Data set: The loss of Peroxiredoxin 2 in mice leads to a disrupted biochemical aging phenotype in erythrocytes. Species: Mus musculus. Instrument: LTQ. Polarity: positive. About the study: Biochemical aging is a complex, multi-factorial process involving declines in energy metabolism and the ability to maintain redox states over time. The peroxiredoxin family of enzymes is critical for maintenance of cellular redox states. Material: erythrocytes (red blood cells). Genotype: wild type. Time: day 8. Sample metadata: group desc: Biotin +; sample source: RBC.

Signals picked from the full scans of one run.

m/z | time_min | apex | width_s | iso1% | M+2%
152.8 | 0.64 | 2.0e5 | 3 | 5 | 14
294.8 | 0.64 | 1.3e5 | 5 | - | -
207.0 | 0.64 | 1.1e5 | 4 | - | -
582.7 | 0.64 | 8.4e4 | 5 | 14 | -
417.3 | 0.64 | 7.8e4 | 5 | - | -
236.2 | 0.65 | 1.3e5 | 2 | 13 | 17
246.2 | 0.65 | 8.8e4 | 1 | 20 | -
104.1 | 0.66 | 9.1e5 | 1 | 8 | -
185.1 | 0.66 | 8.6e4 | 1 | - | -
143.0 | 0.66 | 8.5e4 | 1 | - | -
198.1 | 0.66 | 7.3e4 | 1 | - | -
121.1 | 0.66 | 8.2e4 | 1 | - | -
147.1 | 0.67 | 1.3e6 | 2 | 11 | 2
210.1 | 0.67 | 4.1e5 | 2 | - | -
226.1 | 0.67 | 2.2e5 | 3 | - | -
397.0 | 0.67 | 1.2e5 | 3 | 18 | -
131.0 | 0.67 | 9.0e4 | 2 | - | -
396.1 | 0.67 | 9.0e4 | 28 | - | -
120.1 | 0.67 | 8.3e4 | 2 | - | -
117.0 | 0.67 | 7.9e4 | 4 | - | -
99.2 | 0.67 | 7.6e4 | 4 | - | -
285.9 | 0.68 | 1.2e6 | 3 | 8 | 4
258.1 | 0.68 | 4.4e5 | 2 | 11 | 3
162.2 | 0.68 | 1.6e5 | 2 | 16 | -
205.1 | 0.69 | 5.1e5 | 3 | 8 | -
170.1 | 0.69 | 4.6e5 | 3 | 17 | 4
357.0 | 0.69 | 3.2e5 | 2 | 23 | 11
339.1 | 0.69 | 1.8e5 | 2 | 14 | 9
356.2 | 0.69 | 1.6e5 | 2 | - | -
152.1 | 0.69 | 1.5e5 | 3 | - | -
187.9 | 0.69 | 8.8e4 | 3 | - | -
472.7 | 0.69 | 8.3e4 | 3 | 18 | -
374.1 | 0.69 | 8.1e4 | 2 | - | -
118.1 | 0.69 | 7.3e5 | 2 | 9 | -
201.9 | 0.69 | 2.2e5 | 3 | - | -
374.8 | 0.69 | 9.8e4 | 2 | 18 | 6
176.1 | 0.70 | 1.8e5 | 2 | 10 | -
146.1 | 0.72 | 1.2e5 | 2 | - | -
132.1 | 0.74 | 3.9e5 | 2 | - | -
116.1 | 0.76 | 2.9e5 | 2 | - | -
